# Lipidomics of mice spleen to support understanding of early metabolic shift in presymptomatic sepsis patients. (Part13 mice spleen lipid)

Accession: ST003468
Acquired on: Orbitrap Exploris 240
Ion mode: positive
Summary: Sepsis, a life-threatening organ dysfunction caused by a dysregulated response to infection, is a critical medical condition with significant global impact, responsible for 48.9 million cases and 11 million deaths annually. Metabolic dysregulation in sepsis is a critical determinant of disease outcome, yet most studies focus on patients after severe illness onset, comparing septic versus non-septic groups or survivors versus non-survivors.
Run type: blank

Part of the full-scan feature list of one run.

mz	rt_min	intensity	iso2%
745.879	20.74	5.5e4	-
406.389	20.74	5.5e4	-
205.086	20.74	4.8e4	-
687.507	20.75	9.3e4	-
675.509	20.75	6.2e4	-
953.377	20.75	5.6e4	-
775.689	20.75	5.4e4	-
492.884	20.75	5.0e4	-
294.939	20.76	1.6e5	-
1043.273	20.76	7.5e4	-
864.633	20.76	7.1e4	-
776.573	20.77	9.1e4	-
956.709	20.77	6.6e4	-
595.371	20.77	6.1e4	-
666.002	20.78	9.2e4	-
811.605	20.78	8.5e4	-
834.615	20.78	7.5e4	-
894.662	20.78	6.4e4	-
637.471	20.78	6.4e4	-
1041.634	20.78	5.6e4	-
298.347	20.78	5.4e4	-
835.618	20.79	6.8e4	-
757.555	20.79	6.0e4	-
714.528	20.80	9.3e4	-
840.624	20.80	8.0e4	-
741.547	20.80	7.8e4	-
808.594	20.80	7.2e4	-
285.154	20.80	6.9e4	-
673.493	20.80	5.9e4	-
477.302	20.80	5.7e4	-
804.086	20.80	5.3e4	-
744.547	20.80	4.9e4	-
717.524	20.81	7.1e4	-
780.571	20.81	6.3e4	-
607.959	20.81	5.8e4	-
719.538	20.81	5.8e4	-
751.559	20.82	8.3e4	-
855.971	20.82	6.8e4	-
447.346	20.82	6.6e4	-
436.261	20.82	5.1e4	-
516.374	20.82	5.1e4	-
891.650	20.84	7.3e4	-
832.605	20.84	6.8e4	-
604.790	20.84	6.2e4	-
464.431	20.84	5.5e4	-
793.579	20.84	5.2e4	-
568.348	20.84	5.2e4	-
623.804	20.85	8.6e4	-
672.527	20.85	7.1e4	-
757.648	20.85	6.7e4	-
1072.793	20.85	6.1e4	-
484.348	20.85	5.4e4	-
446.888	20.85	5.1e4	-
993.742	20.85	5.1e4	-
639.660	20.85	4.9e4	-
850.250	20.85	4.9e4	-
803.590	20.86	1.1e5	-
753.563	20.86	9.5e4	-
301.141	20.86	9.1e4	-
585.443	20.86	7.6e4	-
500.380	20.86	5.9e4	-
895.666	20.86	5.1e4	-
218.920	20.87	1.2e5	-
701.860	20.87	1.1e5	-
894.999	20.87	8.9e4	-
232.897	20.87	7.6e4	-
659.480	20.87	7.6e4	-
830.611	20.87	6.6e4	-
788.578	20.87	6.3e4	-
469.296	20.87	6.1e4	-
776.573	20.87	6.1e4	-
799.586	20.87	5.8e4	-
1188.377	20.87	5.2e4	-
277.910	20.88	1.3e5	-
985.729	20.88	9.2e4	-
914.679	20.88	7.4e4	-
663.166	20.88	7.4e4	-
762.560	20.88	6.1e4	-
549.918	20.88	6.0e4	-
413.266	20.88	5.9e4	-
498.452	20.88	5.4e4	-
796.582	20.89	7.0e4	-
402.358	20.89	6.3e4	-
953.581	20.89	6.0e4	-
767.561	20.89	5.8e4	-
225.043	20.89	5.2e4	-
321.264	20.89	5.1e4	-
847.618	20.90	7.4e4	-
784.573	20.90	7.3e4	-
934.029	20.90	6.6e4	-
933.360	20.90	6.6e4	-
380.337	20.90	6.2e4	-
759.672	20.90	6.0e4	-
909.555	20.90	5.5e4	-
821.501	20.90	5.4e4	-
578.939	20.90	5.3e4	-
695.521	20.90	5.2e4	-
559.424	20.91	6.6e4	-
553.408	20.91	4.9e4	-
584.438	20.92	7.1e4	-
